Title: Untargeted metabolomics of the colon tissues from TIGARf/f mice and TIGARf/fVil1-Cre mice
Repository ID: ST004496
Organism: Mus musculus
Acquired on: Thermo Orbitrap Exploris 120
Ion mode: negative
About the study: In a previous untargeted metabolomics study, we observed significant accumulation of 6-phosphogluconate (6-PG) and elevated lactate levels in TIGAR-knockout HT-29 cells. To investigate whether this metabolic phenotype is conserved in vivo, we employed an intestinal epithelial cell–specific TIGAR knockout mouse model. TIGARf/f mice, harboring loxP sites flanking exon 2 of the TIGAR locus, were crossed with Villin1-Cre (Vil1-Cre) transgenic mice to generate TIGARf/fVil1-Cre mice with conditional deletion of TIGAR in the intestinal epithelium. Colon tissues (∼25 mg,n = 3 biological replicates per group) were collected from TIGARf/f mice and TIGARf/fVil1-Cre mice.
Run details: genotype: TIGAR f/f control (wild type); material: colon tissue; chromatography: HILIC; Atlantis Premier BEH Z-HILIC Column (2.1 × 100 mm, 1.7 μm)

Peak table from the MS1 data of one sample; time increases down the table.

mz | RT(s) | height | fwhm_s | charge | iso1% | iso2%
83.025 | 390 | 5.9e5 | 4 | - | - | -
111.020 | 391 | 8.8e5 | 1 | - | - | -
133.014 | 391 | 2.3e6 | 1 | - | - | -
157.014 | 391 | 1.6e6 | 2 | - | - | -
655.109 | 391 | 9.8e5 | 2 | 1 | 20 | -
128.035 | 391 | 6.9e5 | 1 | - | - | -
87.009 | 392 | 3.3e6 | 2 | - | - | -
168.989 | 392 | 1.6e6 | 8 | - | - | -
558.038 | 392 | 4.9e5 | 3 | - | - | -
326.074 | 392 | 3.6e5 | 2 | - | - | -
353.004 | 392 | 2.5e6 | 3 | 1 | 9 | -
653.155 | 392 | 6.7e5 | 2 | 1 | 23 | -
175.025 | 392 | 2.5e6 | 2 | - | - | -
85.029 | 392 | 2.5e6 | 6 | - | - | -
157.014 | 392 | 2.4e6 | 2 | 1 | 7 | -
558.539 | 392 | 3.6e5 | 3 | 2 | 63 | -
554.123 | 393 | 1.2e6 | 3 | 1 | 24 | -
184.986 | 393 | 3.3e5 | 4 | - | - | -
129.019 | 393 | 3.7e6 | 4 | 1 | 8 | -
217.016 | 393 | 7.2e5 | 4 | - | - | -
146.046 | 393 | 5.0e5 | 4 | - | - | -
71.014 | 393 | 4.8e5 | 5 | - | - | -
175.018 | 393 | 4.8e5 | 1 | - | - | -
297.061 | 393 | 4.6e5 | 4 | - | - | -
250.987 | 393 | 3.6e5 | 3 | - | - | -
307.080 | 393 | 1.4e6 | 4 | - | - | -
130.999 | 393 | 1.1e6 | 4 | - | - | -
210.088 | 393 | 9.6e5 | 4 | - | - | -
273.002 | 393 | 8.3e5 | 3 | - | - | -
197.057 | 393 | 7.0e5 | 4 | - | - | -
308.072 | 393 | 5.9e5 | 4 | - | - | -
454.571 | 393 | 5.0e5 | 2 | - | - | -
283.264 | 393 | 4.8e5 | 4 | - | - | -
615.135 | 393 | 4.7e5 | 3 | - | - | -
160.007 | 393 | 4.0e5 | 3 | - | - | -
143.046 | 393 | 2.8e6 | 3 | 1 | 6 | -
316.060 | 393 | 1.7e6 | 5 | 2 | 27 | -
668.062 | 393 | 9.4e5 | 4 | - | - | -
74.025 | 393 | 6.6e5 | 7 | - | - | -
356.387 | 393 | 5.4e5 | 3 | 3 | 65 | -
612.174 | 393 | 4.1e5 | 3 | - | - | -
228.099 | 393 | 3.8e5 | 3 | - | - | -
203.087 | 394 | 2.2e6 | 4 | - | - | -
482.102 | 394 | 1.2e6 | 4 | 1 | 19 | -
152.787 | 394 | 7.1e5 | 3 | - | - | -
609.129 | 394 | 4.7e5 | 1 | - | - | -
154.947 | 394 | 4.4e5 | 5 | - | - | -
661.127 | 394 | 3.7e5 | 3 | - | - | -
653.101 | 394 | 3.5e5 | 2 | - | - | -
275.017 | 394 | 2.3e6 | 2 | 1 | 9 | -
201.071 | 394 | 1.2e6 | 4 | - | - | -
96.970 | 394 | 1.1e6 | 4 | - | - | -
165.040 | 394 | 9.6e5 | 4 | - | - | -
179.046 | 394 | 9.2e5 | 4 | - | - | -
649.101 | 394 | 8.9e5 | 8 | 1 | 24 | -
288.066 | 394 | 7.0e5 | 3 | - | - | -
254.982 | 394 | 6.8e5 | 2 | - | - | -
196.994 | 394 | 4.0e5 | 3 | - | - | -
326.043 | 394 | 3.9e5 | 7 | - | - | -
88.040 | 394 | 1.3e6 | 8 | - | - | -
100.004 | 394 | 3.8e5 | 2 | - | - | -
270.029 | 394 | 3.7e5 | 2 | - | - | -
156.936 | 395 | 2.2e6 | 2 | - | - | -
115.004 | 395 | 1.8e6 | 7 | - | - | -
175.018 | 395 | 1.5e6 | 4 | - | - | -
148.965 | 395 | 1.1e6 | 2 | - | - | -
228.051 | 395 | 3.9e5 | 2 | - | - | -
322.930 | 395 | 3.5e5 | 2 | - | - | -
203.050 | 395 | 2.6e6 | 4 | 1 | 9 | -
427.053 | 395 | 2.5e6 | 5 | 1 | 18 | -
244.952 | 395 | 1.3e6 | 2 | - | - | -
463.986 | 395 | 3.5e5 | 5 | - | - | -
169.062 | 395 | 1.3e6 | 4 | - | - | -
185.039 | 395 | 3.6e5 | 4 | - | - | -
87.009 | 396 | 2.8e6 | 1 | - | - | -
779.127 | 396 | 6.3e5 | 3 | 1 | 29 | -
130.999 | 396 | 6.2e5 | 3 | - | - | -
408.046 | 396 | 5.3e5 | 5 | - | - | -
100.004 | 396 | 3.8e5 | 3 | - | - | -
89.024 | 396 | 1.9e6 | 2 | - | - | -
426.057 | 396 | 5.7e5 | 5 | - | - | -
409.043 | 396 | 2.0e6 | 5 | 1 | 15 | -
112.052 | 396 | 1.2e6 | 6 | - | - | -
391.032 | 396 | 8.5e5 | 5 | - | - | -
134.047 | 396 | 5.9e5 | 44 | - | - | -
191.026 | 396 | 4.3e5 | 5 | - | - | -
95.025 | 396 | 3.4e5 | 5 | - | - | -
457.603 | 397 | 4.1e5 | 9 | - | - | -
89.024 | 397 | 1.9e6 | 2 | 1 | 5 | -
128.035 | 397 | 1.0e6 | 2 | - | - | -
667.064 | 398 | 2.3e6 | 3 | - | - | -
129.019 | 398 | 1.6e6 | 2 | - | - | -
333.029 | 398 | 1.1e6 | 2 | 2 | 24 | -
669.059 | 398 | 1.1e6 | 3 | 1 | 30 | 15
334.026 | 398 | 6.0e5 | 3 | 2 | 23 | -
361.996 | 398 | 4.1e5 | 3 | - | - | -
168.989 | 398 | 1.4e6 | 8 | - | - | -
112.052 | 398 | 1.1e6 | 16 | - | - | -
189.040 | 398 | 4.2e5 | 5 | 1 | 15 | -
192.023 | 398 | 3.0e6 | 2 | - | - | -
205.035 | 399 | 1.7e6 | 4 | 1 | 6 | 2
78.959 | 399 | 1.5e6 | 2 | - | - | -
655.109 | 399 | 1.1e6 | 4 | 1 | 28 | -
363.034 | 399 | 5.3e5 | 4 | 1 | 10 | -
677.091 | 399 | 5.0e5 | 3 | 1 | 28 | -
236.988 | 399 | 3.3e5 | 8 | - | - | -
146.966 | 400 | 4.2e5 | 2 | - | - | -
88.040 | 401 | 1.1e6 | 2 | - | - | -
325.520 | 401 | 6.7e5 | 7 | 1 | 8 | -
146.966 | 401 | 4.8e5 | 2 | - | - | -
154.999 | 401 | 3.6e5 | 2 | - | - | -
230.151 | 402 | 6.2e5 | 5 | 1 | 14 | -
402.995 | 402 | 1.1e6 | 4 | - | - | -
115.004 | 402 | 1.0e6 | 4 | - | - | -
85.029 | 402 | 6.4e5 | 3 | - | - | -
112.012 | 402 | 5.0e5 | 4 | - | - | -
290.968 | 402 | 3.4e5 | 4 | 1 | 8 | -
89.024 | 402 | 1.8e6 | 7 | - | - | -
601.009 | 402 | 1.1e6 | 4 | 1 | 18 | -
88.040 | 402 | 1.0e6 | 77 | - | - | -
622.991 | 402 | 7.1e5 | 4 | - | - | -
652.046 | 402 | 5.4e5 | 7 | - | - | -
78.959 | 402 | 4.3e5 | 8 | - | - | -
141.017 | 403 | 1.4e6 | 7 | - | - | -
83.025 | 403 | 6.0e5 | 24 | - | - | -
87.009 | 403 | 5.4e5 | 2 | - | - | -
116.929 | 404 | 5.2e5 | 14 | - | - | -
194.906 | 404 | 9.8e5 | 34 | - | - | -
74.025 | 404 | 3.4e5 | 11 | - | - | -
143.991 | 407 | 4.0e5 | 1 | - | - | -
141.017 | 409 | 1.7e6 | 6 | 1 | 6 | -
143.991 | 409 | 4.5e5 | 5 | - | - | -
168.989 | 410 | 1.2e6 | 7 | - | - | -
112.937 | 414 | 3.2e6 | 2 | - | - | -
133.014 | 414 | 1.4e6 | 26 | - | - | -
112.937 | 415 | 3.4e6 | 2 | - | - | -
111.009 | 415 | 5.8e5 | 4 | - | - | -
112.052 | 415 | 9.3e5 | 48 | - | - | -
173.104 | 416 | 2.7e6 | 7 | - | - | -
131.083 | 416 | 1.3e6 | 5 | - | - | -
258.082 | 417 | 6.6e5 | 7 | 1 | 8 | -
255.108 | 417 | 7.1e5 | 8 | 1 | 10 | -
143.991 | 417 | 4.2e5 | 3 | - | - | -
115.004 | 417 | 3.8e5 | 17 | - | - | -
89.024 | 418 | 1.4e6 | 4 | - | - | -
143.991 | 420 | 4.6e5 | 3 | - | - | -
141.017 | 421 | 1.6e6 | 4 | - | - | -
143.991 | 421 | 4.9e5 | 2 | - | - | -
89.024 | 422 | 1.4e6 | 7 | - | - | -
143.991 | 423 | 5.3e5 | 2 | - | - | -
141.017 | 425 | 1.7e6 | 4 | - | - | -
143.991 | 426 | 5.5e5 | 4 | 1 | 3 | -
141.017 | 426 | 1.7e6 | 8 | - | - | -
143.991 | 428 | 5.4e5 | 4 | - | - | -
116.929 | 430 | 5.2e5 | 39 | - | - | -
145.098 | 431 | 5.3e5 | 2 | - | - | -
563.968 | 432 | 4.5e5 | 11 | - | - | -
143.991 | 433 | 3.8e5 | 3 | - | - | -
481.977 | 433 | 1.1e6 | 11 | - | - | -
251.470 | 433 | 6.0e5 | 11 | 2 | 18 | -
83.025 | 433 | 5.5e5 | 15 | - | - | -
131.083 | 434 | 3.9e5 | 3 | - | - | -
141.017 | 434 | 1.4e6 | 3 | - | - | -
89.024 | 434 | 1.3e6 | 6 | - | - | -
133.014 | 434 | 8.4e5 | 2 | - | - | -
201.026 | 435 | 9.6e5 | 24 | - | - | -
133.014 | 436 | 8.6e5 | 2 | - | - | -
168.989 | 436 | 1.4e6 | 29 | - | - | -
133.014 | 437 | 8.7e5 | 1 | - | - | -
227.101 | 437 | 6.5e5 | 4 | - | - | -
83.025 | 437 | 5.2e5 | 3 | - | - | -
146.102 | 437 | 3.7e5 | 8 | 1 | 4 | -
131.083 | 438 | 6.7e5 | 5 | 1 | 7 | -
146.966 | 438 | 3.3e6 | 56 | - | - | -
230.076 | 438 | 8.1e5 | 11 | - | - | -
89.024 | 439 | 1.3e6 | 5 | - | - | -
83.025 | 441 | 5.5e5 | 8 | - | - | -
168.989 | 441 | 1.4e6 | 1 | - | - | -
141.017 | 442 | 1.4e6 | 5 | - | - | -
143.991 | 443 | 4.0e5 | 2 | - | - | -
131.083 | 443 | 3.3e5 | 6 | - | - | -
141.017 | 447 | 1.6e6 | 5 | - | - | -
168.989 | 448 | 1.4e6 | 2 | - | - | -
143.991 | 450 | 6.0e5 | 2 | - | - | -
141.017 | 450 | 1.7e6 | 3 | - | - | -
168.989 | 452 | 1.4e6 | 9 | - | - | -
201.026 | 453 | 8.4e5 | 8 | - | - | -
141.017 | 453 | 1.8e6 | 5 | - | - | -
143.991 | 454 | 6.3e5 | 6 | - | - | -
83.025 | 456 | 5.2e5 | 9 | - | - | -
143.991 | 457 | 6.8e5 | 2 | - | - | -
89.024 | 458 | 1.1e6 | 5 | - | - | -
141.017 | 459 | 1.8e6 | 4 | - | - | -
201.026 | 460 | 8.2e5 | 6 | - | - | -
143.991 | 460 | 6.7e5 | 7 | - | - | -
83.025 | 461 | 5.4e5 | 15 | - | - | -
141.017 | 461 | 1.8e6 | 2 | - | - | -
116.929 | 463 | 4.3e5 | 11 | - | - | -
89.024 | 464 | 1.1e6 | 2 | - | - | -
112.052 | 465 | 8.3e5 | 35 | - | - | -
89.024 | 465 | 1.1e6 | 1 | - | - | -
141.017 | 466 | 1.9e6 | 7 | - | - | -
143.991 | 468 | 6.8e5 | 9 | - | - | -
85.004 | 468 | 3.8e5 | 18 | - | - | -
146.966 | 468 | 3.3e6 | 19 | - | - | -
78.959 | 470 | 3.3e5 | 2 | - | - | -
141.017 | 472 | 1.8e6 | 4 | - | - | -
168.989 | 473 | 1.6e6 | 15 | - | - | -
168.989 | 474 | 1.5e6 | 2 | - | - | -
89.024 | 474 | 1.1e6 | 8 | - | - | -
201.026 | 474 | 9.5e5 | 14 | - | - | -
141.017 | 475 | 1.8e6 | 1 | - | - | -
194.906 | 475 | 4.4e5 | 37 | - | - | -
78.959 | 475 | 4.4e5 | 5 | - | - | -
141.017 | 476 | 1.8e6 | 5 | - | - | -
116.929 | 476 | 4.5e5 | 24 | - | - | -
521.983 | 477 | 6.3e5 | 29 | - | - | -
78.959 | 477 | 4.5e5 | 3 | - | - | -
271.473 | 478 | 5.7e5 | 32 | 2 | 23 | -
168.989 | 478 | 1.6e6 | 7 | - | - | -
83.025 | 479 | 5.3e5 | 8 | - | - | -
463.986 | 479 | 4.9e5 | 32 | - | - | -
143.991 | 479 | 6.1e5 | 4 | - | - | -
78.959 | 479 | 4.7e5 | 2 | - | - | -
89.024 | 481 | 1.0e6 | 8 | - | - | -
78.959 | 481 | 4.7e5 | 1 | - | - | -
141.017 | 481 | 1.8e6 | 2 | - | - | -
201.025 | 481 | 9.4e5 | 7 | - | - | -
89.024 | 483 | 1.0e6 | 5 | - | - | -
83.025 | 483 | 5.2e5 | 2 | - | - | -
78.959 | 483 | 4.6e5 | 5 | - | - | -
141.017 | 484 | 1.8e6 | 5 | - | - | -
143.991 | 488 | 5.7e5 | 2 | - | - | -
78.959 | 488 | 4.1e5 | 4 | - | - | -
168.989 | 488 | 1.7e6 | 8 | - | - | -
83.025 | 488 | 5.2e5 | 5 | - | - | -
143.991 | 490 | 5.9e5 | 2 | - | - | -
168.989 | 490 | 1.7e6 | 2 | - | - | -
83.025 | 491 | 5.0e5 | 2 | - | - | -
89.024 | 492 | 9.7e5 | 6 | - | - | -
78.959 | 492 | 4.0e5 | 1 | - | - | -
168.989 | 494 | 1.8e6 | 3 | - | - | -
83.025 | 495 | 5.1e5 | 4 | - | - | -
146.966 | 497 | 3.5e6 | 15 | - | - | -
168.989 | 497 | 1.8e6 | 1 | - | - | -
141.017 | 498 | 1.7e6 | 9 | - | - | -
201.026 | 498 | 7.4e5 | 15 | - | - | -
143.991 | 498 | 5.7e5 | 4 | - | - | -
83.025 | 498 | 4.9e5 | 12 | - | - | -
88.040 | 498 | 5.0e5 | 9 | - | - | -
143.991 | 502 | 5.6e5 | 4 | - | - | -
112.052 | 503 | 8.0e5 | 18 | - | - | -
116.929 | 505 | 3.9e5 | 28 | - | - | -
168.989 | 509 | 1.9e6 | 15 | - | - | -
141.017 | 509 | 1.6e6 | 2 | - | - | -
83.025 | 512 | 4.4e5 | 3 | - | - | -
168.989 | 513 | 2.0e6 | 2 | - | - | -
143.991 | 514 | 4.9e5 | 5 | 1 | 4 | -
141.017 | 514 | 1.6e6 | 2 | - | - | -
88.040 | 514 | 4.5e5 | 4 | - | - | -
201.026 | 515 | 5.2e5 | 20 | - | - | -
88.040 | 518 | 4.2e5 | 2 | - | - | -
112.052 | 519 | 7.9e5 | 12 | - | - | -
143.991 | 520 | 4.7e5 | 5 | - | - | -
88.040 | 523 | 4.3e5 | 4 | - | - | -
168.989 | 524 | 2.1e6 | 12 | - | - | -
143.991 | 525 | 3.9e5 | 5 | - | - | -
88.040 | 526 | 4.0e5 | 3 | - | - | -
168.989 | 527 | 2.2e6 | 5 | - | - | -
88.040 | 528 | 4.0e5 | 7 | - | - | -
143.991 | 530 | 3.4e5 | 4 | - | - | -
112.052 | 530 | 7.5e5 | 25 | - | - | -
168.989 | 531 | 2.2e6 | 1 | - | - | -
168.989 | 533 | 2.3e6 | 2 | - | - | -
143.991 | 534 | 3.5e5 | 14 | - | - | -
88.040 | 536 | 3.9e5 | 5 | - | - | -
116.929 | 536 | 3.7e5 | 10 | - | - | -
85.004 | 542 | 3.5e5 | 2 | - | - | -
83.025 | 543 | 3.6e5 | 12 | - | - | -
88.040 | 543 | 3.7e5 | 5 | - | - | -
168.989 | 546 | 2.5e6 | 18 | - | - | -
88.040 | 546 | 3.7e5 | 4 | - | - | -
88.040 | 549 | 3.6e5 | 8 | - | - | -
83.025 | 555 | 3.4e5 | 9 | - | - | -
89.024 | 556 | 5.6e5 | 6 | - | - | -
112.052 | 557 | 6.3e5 | 12 | - | - | -
88.040 | 559 | 3.5e5 | 7 | - | - | -
384.971 | 560 | 1.6e6 | 141 | - | - | -
89.024 | 563 | 5.7e5 | 9 | - | - | -
88.040 | 564 | 3.6e5 | 5 | - | - | -
83.025 | 564 | 3.5e5 | 4 | - | - | -
168.989 | 565 | 2.5e6 | 18 | - | - | -
255.233 | 567 | 1.2e6 | 77 | - | - | -
112.052 | 568 | 6.0e5 | 2 | - | - | -
89.024 | 568 | 5.4e5 | 4 | - | - | -
116.929 | 568 | 4.3e5 | 31 | - | - | -
88.040 | 568 | 3.3e5 | 2 | - | - | -
112.052 | 569 | 5.6e5 | 2 | - | - | -
141.017 | 569 | 1.4e6 | 3 | - | - | -
